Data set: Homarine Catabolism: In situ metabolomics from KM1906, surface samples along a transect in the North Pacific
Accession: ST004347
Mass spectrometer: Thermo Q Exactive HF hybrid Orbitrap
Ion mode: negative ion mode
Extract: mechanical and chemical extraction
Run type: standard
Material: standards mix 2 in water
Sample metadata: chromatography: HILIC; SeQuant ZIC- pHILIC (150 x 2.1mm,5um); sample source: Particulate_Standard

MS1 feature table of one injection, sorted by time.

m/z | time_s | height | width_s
121.040 | 578 | 6.0e4 | 8
137.986 | 578 | 5.2e4 | 14
119.034 | 578 | 1.4e5 | 16
135.035 | 578 | 5.6e4 | 31
136.936 | 578 | 5.4e4 | 23
173.081 | 579 | 1.5e5 | 32
288.063 | 579 | 1.3e5 | 8
205.071 | 579 | 1.0e5 | 92
127.075 | 579 | 6.5e4 | 40
124.050 | 580 | 8.2e4 | 17
228.069 | 580 | 7.2e4 | 20
286.912 | 580 | 6.6e4 | 9
144.056 | 580 | 6.4e4 | 10
132.056 | 581 | 4.0e5 | 4
87.044 | 581 | 3.9e5 | 31
91.029 | 581 | 2.7e5 | 4
143.107 | 581 | 2.4e5 | 57
345.097 | 581 | 2.3e5 | 13
423.162 | 581 | 2.1e5 | 16
287.077 | 581 | 2.0e5 | 14
163.062 | 581 | 1.4e5 | 16
133.051 | 581 | 1.1e5 | 16
220.082 | 581 | 1.1e5 | 17
215.009 | 581 | 6.0e4 | 7
227.057 | 581 | 5.2e4 | 5
227.066 | 582 | 6.8e4 | 6
376.950 | 582 | 6.7e4 | 11
78.966 | 583 | 2.1e5 | 27
424.146 | 583 | 1.7e5 | 9
135.044 | 583 | 5.9e4 | 12
283.630 | 583 | 5.6e4 | 34
229.071 | 583 | 5.6e4 | 6
162.959 | 583 | 5.2e4 | 6
225.038 | 584 | 3.3e5 | 17
377.021 | 586 | 4.0e5 | 20
61.000 | 586 | 2.9e5 | 7
486.157 | 586 | 1.8e5 | 20
627.225 | 586 | 1.6e5 | 15
227.070 | 586 | 1.1e5 | 8
339.904 | 586 | 6.9e4 | 15
168.077 | 586 | 5.7e4 | 13
322.114 | 587 | 3.1e5 | 25
202.071 | 587 | 2.4e5 | 22
350.053 | 587 | 1.7e5 | 10
663.284 | 587 | 1.5e5 | 14
125.004 | 587 | 9.8e4 | 23
281.033 | 587 | 8.1e4 | 13
459.139 | 587 | 7.8e4 | 18
443.178 | 587 | 7.6e4 | 10
124.026 | 587 | 4.7e4 | 14
494.118 | 588 | 1.8e5 | 12
61.115 | 588 | 1.8e5 | 12
131.035 | 588 | 1.8e5 | 4
118.040 | 588 | 1.0e5 | 6
261.097 | 588 | 8.7e4 | 18
271.004 | 589 | 3.3e5 | 15
341.109 | 589 | 2.5e5 | 17
249.022 | 589 | 9.6e4 | 13
369.104 | 589 | 8.7e4 | 10
186.078 | 589 | 7.1e4 | 6
63.961 | 589 | 5.3e4 | 4
465.160 | 589 | 4.6e4 | 7
79.956 | 589 | 3.7e5 | 26
335.095 | 589 | 7.8e4 | 8
129.018 | 589 | 7.1e4 | 24
372.035 | 589 | 6.4e4 | 12
413.080 | 590 | 2.2e5 | 20
386.112 | 590 | 1.4e5 | 12
87.008 | 590 | 9.3e4 | 76
266.052 | 591 | 2.4e5 | 15
407.119 | 591 | 2.0e5 | 11
99.008 | 591 | 1.7e5 | 17
163.999 | 591 | 9.3e4 | 29
61.001 | 592 | 3.2e5 | 27
302.981 | 592 | 1.7e5 | 15
364.130 | 592 | 1.0e5 | 12
61.036 | 592 | 7.5e4 | 21
258.921 | 592 | 7.0e4 | 4
378.022 | 592 | 7.0e4 | 11
90.970 | 592 | 6.5e4 | 13
86.032 | 592 | 6.2e4 | 15
457.156 | 593 | 1.8e5 | 12
328.071 | 593 | 1.6e5 | 15
93.017 | 593 | 5.6e4 | 32
138.022 | 594 | 4.8e4 | 6
454.999 | 595 | 1.4e5 | 18
548.103 | 595 | 9.5e4 | 13
137.986 | 595 | 5.9e4 | 25
71.013 | 596 | 1.7e5 | 60
469.054 | 596 | 1.5e5 | 13
346.045 | 596 | 1.0e5 | 14
298.972 | 596 | 7.9e4 | 16
198.954 | 596 | 5.9e4 | 14
289.070 | 597 | 1.5e5 | 17
598.140 | 597 | 1.0e5 | 11
227.067 | 597 | 9.9e4 | 15
493.215 | 598 | 1.4e5 | 14
171.515 | 598 | 1.3e5 | 16
295.049 | 598 | 1.0e5 | 10
299.969 | 598 | 9.6e4 | 26
94.034 | 598 | 9.0e4 | 16
453.927 | 598 | 8.0e4 | 11
291.067 | 598 | 7.3e4 | 9
217.071 | 599 | 1.9e5 | 22
137.035 | 599 | 7.7e4 | 6
375.950 | 599 | 3.7e5 | 28
275.075 | 599 | 3.1e5 | 17
316.088 | 599 | 2.2e5 | 15
491.036 | 599 | 1.1e5 | 12
507.193 | 599 | 8.0e4 | 10
239.140 | 599 | 7.6e4 | 18
366.022 | 600 | 3.7e5 | 16
99.019 | 600 | 5.3e4 | 9
241.050 | 601 | 6.7e4 | 11
518.005 | 602 | 1.7e5 | 12
373.026 | 602 | 1.7e5 | 14
201.076 | 602 | 1.4e5 | 21
560.875 | 602 | 1.2e5 | 19
229.071 | 602 | 1.0e5 | 21
91.021 | 603 | 3.0e5 | 198
208.934 | 603 | 2.3e5 | 38
110.035 | 603 | 7.9e4 | 35
184.061 | 603 | 4.9e4 | 7
107.035 | 604 | 4.3e5 | 11
81.045 | 604 | 8.7e4 | 16
111.055 | 604 | 7.3e4 | 9
138.066 | 604 | 6.8e4 | 8
147.029 | 604 | 6.5e4 | 13
95.024 | 605 | 1.0e5 | 7
124.050 | 605 | 8.3e4 | 7
147.066 | 605 | 6.9e4 | 14
186.078 | 605 | 6.6e4 | 15
100.984 | 606 | 3.3e5 | 129
115.003 | 606 | 3.1e5 | 25
218.049 | 606 | 3.1e5 | 18
140.071 | 606 | 1.1e5 | 20
140.958 | 606 | 8.9e4 | 7
109.040 | 607 | 4.2e5 | 8
132.056 | 607 | 3.2e5 | 17
174.059 | 607 | 2.7e5 | 17
141.000 | 607 | 2.3e5 | 72
92.024 | 607 | 2.1e5 | 6
148.051 | 607 | 1.4e5 | 13
286.912 | 607 | 1.3e5 | 32
136.051 | 607 | 1.2e5 | 12
240.031 | 607 | 1.1e5 | 16
392.015 | 607 | 9.3e4 | 19
220.083 | 607 | 8.8e4 | 10
228.070 | 607 | 8.3e4 | 11
350.860 | 607 | 6.6e4 | 7
130.068 | 607 | 5.6e4 | 16
111.019 | 607 | 5.3e4 | 5
131.035 | 608 | 1.1e5 | 11
170.996 | 608 | 7.8e4 | 34
93.008 | 608 | 5.3e4 | 13
63.961 | 608 | 5.2e4 | 20
227.057 | 609 | 6.6e4 | 15
280.929 | 609 | 1.8e5 | 13
118.040 | 609 | 9.1e4 | 17
138.952 | 609 | 9.0e4 | 13
181.071 | 609 | 5.9e4 | 14
170.027 | 609 | 5.3e4 | 11
88.039 | 610 | 2.8e5 | 15
302.911 | 610 | 1.5e5 | 11
312.899 | 610 | 1.2e5 | 8
391.909 | 610 | 4.8e4 | 12
196.903 | 611 | 6.8e4 | 37
284.075 | 612 | 1.2e5 | 47
210.931 | 612 | 1.1e5 | 34
171.932 | 612 | 8.7e4 | 15
114.018 | 612 | 7.6e4 | 26
283.630 | 612 | 5.5e4 | 32
150.066 | 613 | 9.8e4 | 18
176.928 | 613 | 8.3e4 | 15
90.970 | 613 | 8.1e4 | 15
249.970 | 613 | 6.2e4 | 25
166.050 | 613 | 5.7e4 | 7
145.051 | 614 | 2.6e5 | 5
92.024 | 614 | 2.1e5 | 5
65.997 | 614 | 1.5e5 | 6
95.024 | 614 | 9.2e4 | 14
165.040 | 614 | 8.6e4 | 48
111.055 | 614 | 8.4e4 | 5
128.034 | 614 | 5.0e4 | 20
61.017 | 615 | 2.5e5 | 10
212.236 | 615 | 1.1e5 | 20
300.904 | 615 | 7.7e4 | 13
103.998 | 615 | 6.0e4 | 12
61.017 | 616 | 1.5e5 | 21
414.876 | 616 | 9.4e4 | 21
350.861 | 616 | 5.7e4 | 17
122.975 | 616 | 5.3e4 | 8
143.034 | 616 | 5.0e4 | 9
175.954 | 616 | 4.6e4 | 5
227.201 | 617 | 9.0e4 | 38
358.881 | 617 | 8.7e4 | 30
216.921 | 617 | 7.5e4 | 9
156.951 | 617 | 6.3e4 | 16
119.034 | 617 | 5.6e4 | 14
371.868 | 617 | 4.8e4 | 8
100.984 | 618 | 2.9e5 | 30
686.100 | 618 | 2.2e5 | 14
339.904 | 618 | 8.1e4 | 34
298.914 | 618 | 8.1e4 | 31
339.200 | 618 | 5.8e4 | 9
368.872 | 618 | 5.3e4 | 4
311.902 | 619 | 1.8e5 | 31
294.888 | 619 | 8.7e4 | 31
109.941 | 619 | 5.8e4 | 15
95.975 | 622 | 2.9e5 | 44
105.045 | 622 | 2.1e5 | 11
120.056 | 622 | 1.6e5 | 25
130.040 | 622 | 1.5e5 | 28
118.040 | 622 | 1.5e5 | 10
157.051 | 622 | 1.3e5 | 12
186.078 | 622 | 1.2e5 | 10
708.082 | 622 | 9.0e4 | 17
227.045 | 622 | 7.7e4 | 8
93.008 | 622 | 6.3e4 | 12
687.103 | 622 | 6.0e4 | 10
134.035 | 623 | 1.6e5 | 7
131.035 | 623 | 1.6e5 | 5
171.067 | 623 | 1.4e5 | 7
136.051 | 623 | 1.1e5 | 8
134.046 | 623 | 8.1e4 | 20
144.056 | 623 | 7.5e4 | 11
121.040 | 623 | 7.1e4 | 16
192.911 | 624 | 8.4e4 | 49
167.057 | 624 | 8.2e4 | 28
101.060 | 625 | 2.9e5 | 104
82.029 | 625 | 1.8e5 | 8
370.869 | 625 | 1.5e5 | 29
81.045 | 625 | 9.9e4 | 9
114.019 | 625 | 8.4e4 | 43
138.066 | 625 | 7.7e4 | 8
124.051 | 625 | 7.6e4 | 5
396.865 | 625 | 7.2e4 | 18
206.163 | 625 | 6.5e4 | 22
144.974 | 625 | 5.3e4 | 36
332.057 | 626 | 1.4e5 | 16
199.007 | 626 | 9.0e4 | 42
125.899 | 626 | 6.1e4 | 27
220.083 | 626 | 5.3e4 | 18
103.998 | 627 | 5.2e4 | 4
166.956 | 629 | 7.7e4 | 27
619.220 | 629 | 7.4e4 | 14
170.045 | 629 | 7.1e4 | 7
273.988 | 629 | 7.1e4 | 11
474.842 | 629 | 6.9e4 | 15
335.902 | 629 | 6.2e4 | 16
211.912 | 630 | 1.1e5 | 35
300.904 | 630 | 9.6e4 | 12
109.941 | 631 | 8.1e4 | 18
215.009 | 632 | 7.0e4 | 43
143.070 | 633 | 1.8e5 | 24
579.190 | 633 | 1.3e5 | 13
201.040 | 633 | 8.5e4 | 39
216.921 | 633 | 8.4e4 | 12
227.066 | 634 | 1.1e5 | 15
228.069 | 634 | 8.5e4 | 25
321.957 | 634 | 6.6e4 | 6
99.008 | 635 | 8.6e4 | 32
239.140 | 636 | 8.9e4 | 36
209.043 | 636 | 7.4e4 | 12
281.248 | 636 | 7.3e4 | 28
147.067 | 636 | 7.2e4 | 6
169.050 | 637 | 9.2e4 | 19
61.001 | 638 | 3.1e5 | 28
231.087 | 638 | 8.1e4 | 18
560.875 | 639 | 1.2e5 | 20
369.016 | 639 | 1.1e5 | 28
350.076 | 639 | 7.6e4 | 11
125.899 | 639 | 5.0e4 | 13
94.996 | 639 | 4.9e4 | 10
281.964 | 640 | 1.3e5 | 23
406.960 | 640 | 1.0e5 | 20
125.060 | 640 | 9.7e4 | 10
136.006 | 640 | 8.8e4 | 7
353.007 | 640 | 7.3e4 | 8
331.025 | 641 | 3.8e5 | 13
79.956 | 641 | 1.7e5 | 24
309.043 | 641 | 1.7e5 | 10
227.057 | 641 | 8.0e4 | 16
175.999 | 642 | 3.0e5 | 20
197.054 | 642 | 2.5e5 | 22
215.992 | 642 | 2.0e5 | 22
130.040 | 642 | 1.5e5 | 7
131.035 | 642 | 1.2e5 | 13
155.016 | 643 | 1.5e5 | 13
72.992 | 643 | 1.4e5 | 37
483.937 | 643 | 1.3e5 | 16
329.980 | 643 | 8.8e4 | 10
135.035 | 643 | 7.5e4 | 20
238.995 | 643 | 6.1e4 | 7
395.012 | 644 | 1.4e5 | 28
299.025 | 644 | 1.3e5 | 26
372.058 | 644 | 1.1e5 | 17
377.002 | 645 | 1.4e5 | 26
349.965 | 645 | 8.4e4 | 16
100.039 | 645 | 7.5e4 | 18
128.034 | 645 | 7.0e4 | 14
339.904 | 646 | 9.6e4 | 5
228.069 | 646 | 9.6e4 | 45
141.000 | 647 | 3.0e5 | 32
61.017 | 647 | 1.8e5 | 9
217.032 | 647 | 1.7e5 | 31
446.993 | 647 | 1.6e5 | 19
211.912 | 647 | 1.4e5 | 21
212.132 | 647 | 1.4e5 | 14
227.070 | 647 | 1.2e5 | 58
285.020 | 647 | 8.2e4 | 12
177.040 | 647 | 8.2e4 | 20
63.961 | 647 | 7.8e4 | 26
121.028 | 648 | 3.4e5 | 118
328.983 | 648 | 7.7e4 | 12
115.039 | 649 | 2.0e5 | 24
407.957 | 649 | 7.9e4 | 25
196.903 | 649 | 6.6e4 | 19
339.200 | 649 | 5.7e4 | 7
132.056 | 649 | 4.2e5 | 6
92.024 | 649 | 3.2e5 | 4
68.013 | 649 | 2.7e5 | 4
145.051 | 649 | 2.7e5 | 6
91.029 | 649 | 2.5e5 | 7
65.013 | 649 | 2.4e5 | 5
163.061 | 649 | 2.0e5 | 6
159.066 | 649 | 2.0e5 | 6
136.051 | 649 | 1.9e5 | 5
82.040 | 649 | 1.8e5 | 14
134.035 | 649 | 1.7e5 | 11
171.067 | 649 | 1.6e5 | 6
150.066 | 649 | 1.5e5 | 5
81.045 | 649 | 1.3e5 | 14
122.035 | 649 | 1.3e5 | 8
131.035 | 649 | 1.2e5 | 10
107.024 | 649 | 1.2e5 | 5
133.051 | 649 | 1.1e5 | 6
186.078 | 649 | 1.1e5 | 9
111.055 | 649 | 9.9e4 | 7
110.035 | 649 | 9.7e4 | 7
95.024 | 649 | 9.4e4 | 21
151.039 | 649 | 7.8e4 | 13
143.107 | 651 | 2.7e5 | 131
130.040 | 651 | 1.2e5 | 8
283.638 | 651 | 7.8e4 | 299
359.955 | 652 | 5.8e4 | 10
113.060 | 652 | 5.5e4 | 5
108.011 | 653 | 2.2e5 | 15
281.978 | 653 | 1.5e5 | 16
148.112 | 653 | 9.3e4 | 18
293.176 | 654 | 9.2e4 | 81
242.176 | 654 | 8.5e4 | 16
148.004 | 654 | 6.7e4 | 9
185.154 | 655 | 6.2e4 | 11
124.007 | 655 | 6.1e4 | 10
96.984 | 656 | 2.2e5 | 269
268.104 | 656 | 9.6e4 | 23
87.008 | 656 | 7.2e4 | 15
294.888 | 656 | 6.9e4 | 17
61.036 | 656 | 6.5e4 | 18
125.899 | 656 | 5.5e4 | 9
166.957 | 657 | 6.7e4 | 22
156.954 | 658 | 1.4e5 | 10
216.921 | 658 | 7.6e4 | 25
210.931 | 659 | 7.1e4 | 9
215.082 | 659 | 6.1e4 | 8
97.065 | 660 | 2.0e5 | 23
205.071 | 660 | 8.0e4 | 30
134.046 | 660 | 6.7e4 | 32
314.930 | 660 | 4.6e4 | 11
212.130 | 661 | 1.2e5 | 7
358.880 | 661 | 7.3e4 | 11
146.024 | 661 | 6.4e4 | 21
185.045 | 661 | 2.5e5 | 29
98.024 | 661 | 1.4e5 | 42
141.055 | 662 | 2.2e5 | 22
129.055 | 662 | 1.2e5 | 39
78.958 | 662 | 5.1e4 | 8
156.951 | 662 | 4.8e4 | 9
87.044 | 663 | 3.7e5 | 180
110.035 | 663 | 7.5e4 | 7
336.327 | 663 | 4.6e4 | 7
390.020 | 664 | 9.8e4 | 16
113.060 | 664 | 7.3e4 | 14
123.963 | 664 | 4.8e4 | 11
122.035 | 665 | 1.7e5 | 5
123.055 | 665 | 1.4e5 | 8
124.051 | 665 | 9.2e4 | 10
95.024 | 665 | 8.1e4 | 11
227.201 | 665 | 7.6e4 | 28
202.072 | 665 | 6.5e4 | 12
91.029 | 666 | 3.1e5 | 4
145.051 | 666 | 2.8e5 | 5
131.035 | 666 | 1.8e5 | 3
118.040 | 666 | 1.6e5 | 6
157.051 | 666 | 1.6e5 | 5
105.045 | 666 | 1.5e5 | 5
130.040 | 666 | 1.5e5 | 6
171.066 | 666 | 1.4e5 | 5
163.062 | 666 | 1.4e5 | 5
